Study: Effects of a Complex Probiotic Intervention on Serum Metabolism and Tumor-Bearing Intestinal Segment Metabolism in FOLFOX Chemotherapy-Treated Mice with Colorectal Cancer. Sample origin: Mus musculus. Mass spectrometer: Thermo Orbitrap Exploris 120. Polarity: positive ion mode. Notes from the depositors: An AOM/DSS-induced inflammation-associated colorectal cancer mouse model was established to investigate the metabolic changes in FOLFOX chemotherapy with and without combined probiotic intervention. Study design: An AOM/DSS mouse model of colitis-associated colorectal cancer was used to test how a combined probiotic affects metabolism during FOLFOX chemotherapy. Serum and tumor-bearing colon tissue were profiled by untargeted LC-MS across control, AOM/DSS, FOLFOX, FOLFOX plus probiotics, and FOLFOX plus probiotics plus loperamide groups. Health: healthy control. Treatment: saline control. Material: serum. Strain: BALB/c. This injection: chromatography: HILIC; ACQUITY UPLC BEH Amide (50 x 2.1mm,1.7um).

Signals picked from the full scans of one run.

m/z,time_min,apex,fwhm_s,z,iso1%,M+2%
139.062,3.17,7.4e4,7,-,-,-
188.081,3.17,7.0e4,10,-,-,-
136.062,3.17,7.0e4,12,-,-,-
228.196,3.17,6.7e4,7,-,-,-
125.107,3.17,6.2e4,8,-,-,-
172.097,3.17,5.9e4,7,-,-,-
158.154,3.17,5.7e4,8,-,-,-
171.076,3.17,5.6e4,10,-,-,-
182.118,3.17,5.6e4,3,-,-,-
204.134,3.19,1.4e6,5,1,8,-
218.139,3.19,1.0e6,3,-,-,-
85.131,3.19,6.9e5,4,-,-,-
256.082,3.19,6.0e5,3,-,-,-
127.050,3.19,3.1e5,3,-,-,-
124.039,3.19,2.1e5,3,-,-,-
176.128,3.19,2.0e5,3,-,-,-
157.097,3.19,1.6e5,6,-,-,-
160.097,3.19,1.2e5,9,-,-,-
122.081,3.19,7.1e4,10,-,-,-
81.045,3.19,7.0e4,11,-,-,-
758.569,3.19,5.6e4,11,-,-,-
169.170,3.19,5.5e4,13,-,-,-
271.140,3.20,5.1e5,3,-,-,-
214.144,3.20,7.7e4,6,-,-,-
658.510,3.20,5.2e4,10,-,-,-
77.079,3.21,2.5e6,4,1,7,-
190.107,3.21,8.6e5,4,-,-,-
114.032,3.21,4.6e5,4,-,-,-
179.024,3.21,1.2e5,3,-,-,-
614.484,3.21,6.3e4,10,1,41,-
540.447,3.21,5.9e4,9,-,-,-
482.405,3.21,5.8e4,8,-,-,-
174.128,3.21,5.7e4,13,-,-,-
181.037,3.21,5.7e4,7,-,-,-
584.474,3.21,5.7e4,10,-,-,-
141.005,3.21,5.4e4,11,-,-,-
152.142,3.23,3.8e5,3,-,-,-
158.188,3.23,3.2e5,3,-,-,-
161.198,3.23,2.4e5,4,-,-,-
123.088,3.23,1.6e5,3,-,-,-
570.458,3.23,7.9e4,10,1,38,-
526.431,3.23,7.0e4,10,-,-,-
184.045,3.23,6.7e4,11,-,-,-
685.204,3.23,6.5e4,13,-,-,-
338.342,3.23,6.5e4,13,-,-,-
282.222,3.23,6.1e4,11,-,-,-
391.284,3.23,5.7e4,12,-,-,-
168.251,3.24,2.6e6,3,-,-,-
166.086,3.24,7.9e5,3,-,-,-
167.244,3.24,3.2e5,3,-,-,-
83.120,3.24,2.5e5,4,-,-,-
146.081,3.24,1.6e5,3,-,-,-
280.162,3.24,6.5e4,13,-,-,-
117.066,3.25,6.2e5,2,-,-,-
196.097,3.25,3.2e5,2,-,-,-
191.081,3.25,9.5e4,2,-,-,-
205.086,3.25,9.2e4,13,-,-,-
102.055,3.25,8.1e4,12,-,-,-
144.927,3.26,7.7e5,2,-,-,-
104.107,3.26,7.5e5,4,-,-,-
98.058,3.28,2.3e6,2,-,-,-
267.088,3.28,9.4e5,2,-,-,-
262.981,3.28,7.0e5,2,-,-,-
809.440,3.29,2.3e6,2,-,-,-
104.998,3.29,1.7e6,7,-,-,-
284.972,3.29,1.1e6,7,-,-,-
951.965,3.29,1.1e6,6,-,-,-
135.003,3.29,6.2e5,9,-,-,-
187.006,3.30,1.5e6,7,-,-,-
106.996,3.30,1.1e6,8,-,-,-
254.983,3.30,1.1e6,7,-,-,-
543.982,3.30,7.2e5,3,-,-,-
81.389,3.30,5.6e5,3,-,-,-
1072.491,3.31,2.8e6,5,-,-,-
1154.495,3.31,1.9e6,4,-,-,-
625.984,3.31,1.3e6,3,-,-,-
597.511,3.31,1.2e6,3,-,-,-
1097.018,3.31,1.1e6,3,-,-,-
418.988,3.31,1.0e6,5,-,-,-
582.994,3.31,8.7e5,6,-,-,-
1132.672,3.31,8.3e5,3,-,-,-
102.892,3.31,7.9e5,3,-,-,-
146.019,3.31,6.0e5,7,-,-,-
104.112,3.31,5.9e5,3,-,-,-
1171.536,3.32,2.6e6,3,2,168,-
96.332,3.32,2.3e6,5,-,-,-
111.892,3.32,2.2e6,3,-,-,-
72.222,3.32,1.9e6,4,-,-,-
75.558,3.32,1.8e6,4,-,-,-
84.669,3.32,1.7e6,4,-,-,-
81.333,3.32,1.6e6,4,-,-,-
76.777,3.32,1.6e6,4,-,-,-
85.889,3.32,1.5e6,4,-,-,-
93.781,3.32,1.3e6,4,-,-,-
584.982,3.32,1.3e6,4,2,51,-
105.443,3.32,1.2e6,5,-,-,-
89.114,3.32,1.2e6,3,-,-,-
80.002,3.32,1.2e6,3,-,-,-
500.991,3.32,1.2e6,5,-,-,-
666.986,3.32,1.1e6,4,-,-,-
90.445,3.32,1.0e6,4,-,-,-
121.004,3.32,1.0e6,3,-,-,-
95.000,3.32,9.8e5,3,-,-,-
829.004,3.32,9.2e5,3,-,-,-
748.989,3.32,8.3e5,3,-,-,-
99.556,3.32,7.2e5,3,-,-,-
301.141,3.32,6.2e5,10,-,-,-
85.945,3.32,6.2e5,3,-,-,-
76.833,3.32,6.0e5,3,-,-,-
72.277,3.32,5.9e5,3,-,-,-
871.994,3.32,5.6e5,3,-,-,-
78.220,3.32,5.5e5,4,-,-,-
283.014,3.32,4.4e5,3,-,-,-
554.999,3.33,1.1e6,6,-,-,-
1125.974,3.33,7.9e5,4,-,-,-
707.987,3.33,7.8e5,3,-,-,-
299.009,3.33,6.4e5,7,-,-,-
516.986,3.34,2.7e6,7,-,-,-
961.466,3.34,2.7e6,6,2,59,-
662.975,3.34,2.0e6,6,-,-,-
1084.472,3.34,1.6e6,5,-,-,-
82.664,3.34,7.6e5,4,-,-,-
91.776,3.34,6.1e5,4,-,-,-
271.973,3.34,5.6e5,9,-,-,-
1013.947,3.35,2.9e6,3,-,-,-
943.924,3.35,2.8e6,3,-,-,-
498.469,3.35,2.8e6,7,2,42,-
551.451,3.35,2.7e6,3,-,-,-
592.452,3.35,2.7e6,4,-,-,-
1025.927,3.35,2.6e6,4,-,-,-
1002.467,3.35,2.5e6,5,-,-,-
932.445,3.35,2.4e6,3,-,-,-
1066.928,3.35,2.4e6,3,-,-,-
891.443,3.35,2.4e6,3,2,105,-
973.447,3.35,2.4e6,3,2,81,-
850.442,3.35,2.3e6,3,-,-,-
1078.910,3.35,2.3e6,3,-,-,-
1055.450,3.35,1.8e6,2,-,-,-
1014.448,3.35,1.7e6,3,-,-,-
1177.953,3.35,1.6e6,2,-,-,-
985.427,3.35,1.4e6,4,-,-,-
824.971,3.35,1.3e6,7,-,-,-
1084.972,3.35,1.0e6,5,-,-,-
906.973,3.35,8.9e5,7,-,-,-
89.883,3.35,8.8e5,6,-,-,-
996.906,3.36,2.7e6,3,-,-,-
955.905,3.36,2.6e6,3,-,-,-
809.440,3.36,2.6e6,3,2,142,-
686.436,3.36,2.5e6,3,-,-,-
510.449,3.36,2.5e6,3,-,-,-
873.901,3.36,2.3e6,3,1,30,-
768.439,3.36,2.3e6,3,2,46,-
645.434,3.36,2.1e6,3,2,113,-
780.419,3.36,1.8e6,3,-,-,-
974.923,3.36,1.8e6,3,-,-,-
739.418,3.36,1.7e6,3,-,-,-
604.433,3.36,1.6e6,3,-,-,-
698.416,3.36,1.6e6,3,-,-,-
821.421,3.36,1.6e6,3,-,-,-
563.431,3.36,1.5e6,3,-,-,-
862.423,3.36,1.4e6,4,-,-,-
522.430,3.36,1.4e6,3,-,-,-
967.885,3.36,1.4e6,3,-,-,-
766.929,3.36,1.3e6,5,-,-,-
944.425,3.36,1.3e6,3,-,-,-
657.415,3.36,1.3e6,3,-,-,-
1020.867,3.36,1.3e6,3,-,-,-
892.917,3.36,1.2e6,3,-,-,-
952.940,3.36,1.1e6,4,-,-,-
71.660,3.36,1.0e6,7,-,-,-
870.938,3.36,9.6e5,3,-,-,-
80.771,3.36,8.8e5,7,-,-,-
469.448,3.36,7.3e5,3,-,-,-
728.913,3.38,2.9e6,4,1,20,-
709.895,3.38,2.7e6,3,1,17,-
540.948,3.38,2.6e6,5,-,-,-
627.892,3.38,2.6e6,3,-,-,-
646.911,3.38,2.4e6,4,-,-,-
684.925,3.38,2.0e6,4,-,-,-
544.034,3.38,2.0e6,3,-,-,-
721.876,3.38,1.8e6,3,-,-,-
885.881,3.38,1.8e6,3,-,-,-
680.875,3.38,1.7e6,3,-,-,-
210.956,3.38,1.7e6,6,-,-,-
598.872,3.38,1.7e6,3,-,-,-
856.861,3.38,1.7e6,3,-,-,-
458.945,3.38,1.5e6,4,-,-,-
639.874,3.38,1.5e6,3,-,-,-
774.858,3.38,1.5e6,3,-,-,-
803.880,3.38,1.4e6,3,-,-,-
844.881,3.38,1.3e6,3,-,-,-
616.413,3.38,1.2e6,3,-,-,-
733.856,3.38,1.1e6,3,-,-,-
564.909,3.38,1.1e6,4,-,-,-
376.942,3.38,9.3e5,5,-,-,-
834.878,3.38,8.9e5,3,-,-,-
624.929,3.38,8.7e5,4,-,-,-
706.930,3.38,8.3e5,3,-,-,-
628.395,3.38,8.0e5,3,-,-,-
788.935,3.38,8.0e5,3,-,-,-
